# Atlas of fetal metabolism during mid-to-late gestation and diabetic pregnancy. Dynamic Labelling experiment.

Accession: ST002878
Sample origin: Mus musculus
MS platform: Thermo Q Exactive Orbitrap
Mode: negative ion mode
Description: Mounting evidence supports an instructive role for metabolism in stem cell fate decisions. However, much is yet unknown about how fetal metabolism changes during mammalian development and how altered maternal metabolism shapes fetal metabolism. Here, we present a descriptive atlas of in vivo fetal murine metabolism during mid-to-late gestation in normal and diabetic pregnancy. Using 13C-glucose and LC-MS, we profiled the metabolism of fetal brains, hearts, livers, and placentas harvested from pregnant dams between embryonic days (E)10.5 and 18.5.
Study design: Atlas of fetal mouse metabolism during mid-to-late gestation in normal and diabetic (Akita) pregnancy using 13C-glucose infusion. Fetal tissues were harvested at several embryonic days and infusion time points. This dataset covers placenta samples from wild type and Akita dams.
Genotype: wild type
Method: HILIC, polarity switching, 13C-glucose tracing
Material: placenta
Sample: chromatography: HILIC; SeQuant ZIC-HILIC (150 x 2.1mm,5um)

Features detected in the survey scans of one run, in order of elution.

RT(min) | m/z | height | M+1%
1.67 | 722.5097 | 1.5e5 | -
1.67 | 766.5341 | 1.3e5 | -
1.67 | 269.1382 | 1.2e5 | -
1.67 | 183.1375 | 1.1e5 | -
1.67 | 195.1375 | 9.5e4 | -
1.67 | 249.1481 | 7.8e4 | -
1.67 | 772.5236 | 5.9e4 | -
1.67 | 236.1038 | 4.6e4 | -
1.72 | 359.1849 | 1.6e5 | -
1.72 | 169.1217 | 9.5e4 | -
1.72 | 185.1167 | 9.2e4 | -
1.72 | 199.1323 | 6.2e4 | -
1.72 | 311.1404 | 6.2e4 | -
1.72 | 221.0806 | 5.0e4 | -
1.77 | 223.0268 | 2.1e5 | -
1.77 | 792.5363 | 1.9e5 | 58
1.77 | 211.1326 | 1.7e5 | -
1.77 | 698.5546 | 1.7e5 | 46
1.77 | 239.0586 | 1.6e5 | -
1.77 | 200.1277 | 1.6e5 | -
1.77 | 840.5349 | 1.5e5 | -
1.77 | 363.2166 | 1.5e5 | -
1.77 | 894.5817 | 1.1e5 | 64
1.77 | 285.2063 | 9.5e4 | -
1.77 | 890.5508 | 8.5e4 | -
1.77 | 892.5660 | 7.6e4 | -
1.77 | 134.8930 | 7.4e4 | -
1.77 | 329.1744 | 6.4e4 | -
1.77 | 227.1272 | 5.6e4 | -
1.77 | 177.0905 | 5.3e4 | -
1.77 | 201.1479 | 4.2e4 | -
1.77 | 269.1024 | 3.6e4 | -
1.77 | 92.9264 | 3.2e4 | -
1.82 | 431.1325 | 1.5e5 | -
1.82 | 119.0486 | 1.5e5 | -
1.82 | 159.1009 | 1.1e5 | -
1.82 | 283.1891 | 1.1e5 | -
1.82 | 156.1013 | 1.1e5 | -
1.82 | 145.0491 | 8.5e4 | -
1.82 | 423.2731 | 7.9e4 | -
1.82 | 141.0904 | 7.8e4 | -
1.82 | 333.2056 | 6.3e4 | -
1.82 | 167.0523 | 3.9e4 | -
1.82 | 125.0955 | 3.9e4 | -
1.82 | 90.9517 | 3.6e4 | -
1.87 | 228.1591 | 1.9e5 | -
1.87 | 226.1799 | 1.7e5 | -
1.87 | 616.4679 | 1.5e5 | -
1.87 | 171.1010 | 1.5e5 | -
1.87 | 415.1378 | 1.5e5 | -
1.87 | 331.1899 | 6.3e4 | -
1.87 | 142.0857 | 5.0e4 | -
1.87 | 215.0911 | 4.1e4 | -
1.87 | 417.1776 | 3.2e4 | -
1.92 | 134.0595 | 1.8e5 | -
1.92 | 155.0696 | 1.1e5 | -
1.92 | 151.0384 | 8.9e4 | -
1.92 | 183.1010 | 8.3e4 | -
1.92 | 127.0748 | 7.4e4 | -
1.92 | 365.2310 | 7.1e4 | -
1.92 | 187.0960 | 5.9e4 | -
1.92 | 165.0177 | 5.8e4 | -
1.92 | 175.0960 | 5.0e4 | -
1.92 | 153.0905 | 3.4e4 | -
1.97 | 157.0853 | 1.4e5 | -
1.97 | 381.2020 | 8.4e4 | -
1.97 | 99.0435 | 8.0e4 | -
1.97 | 482.1175 | 7.6e4 | -
1.97 | 173.1167 | 7.5e4 | -
1.97 | 170.0806 | 7.2e4 | -
1.97 | 199.0961 | 7.0e4 | -
1.97 | 297.2421 | 5.1e4 | -
1.97 | 113.0592 | 5.1e4 | -
1.97 | 213.0758 | 3.2e4 | -
1.97 | 203.0911 | 3.1e4 | -
1.97 | 141.0541 | 2.9e4 | -
1.97 | 215.0544 | 2.8e4 | -
2.02 | 136.0388 | 1.7e5 | -
2.02 | 347.2210 | 1.5e5 | -
2.02 | 201.1123 | 1.4e5 | -
2.02 | 152.0700 | 1.1e5 | -
2.02 | 187.0835 | 9.7e4 | -
2.02 | 107.0487 | 7.8e4 | -
2.02 | 169.0853 | 6.3e4 | -
2.02 | 120.0439 | 5.0e4 | -
2.02 | 201.0754 | 4.4e4 | -
2.02 | 145.1218 | 3.3e4 | -
2.08 | 138.0544 | 1.9e5 | -
2.08 | 93.0330 | 1.5e5 | -
2.08 | 176.0371 | 1.2e5 | -
2.08 | 144.0650 | 1.0e5 | -
2.08 | 451.0876 | 1.0e5 | -
2.08 | 244.1289 | 9.4e4 | -
2.08 | 188.0338 | 6.9e4 | -
2.08 | 209.0893 | 6.3e4 | -
2.08 | 243.1337 | 4.8e4 | -
2.08 | 96.9867 | 4.7e4 | -
2.08 | 283.1174 | 2.5e4 | -
2.13 | 440.8582 | 2.0e5 | -
2.13 | 277.9234 | 1.7e5 | -
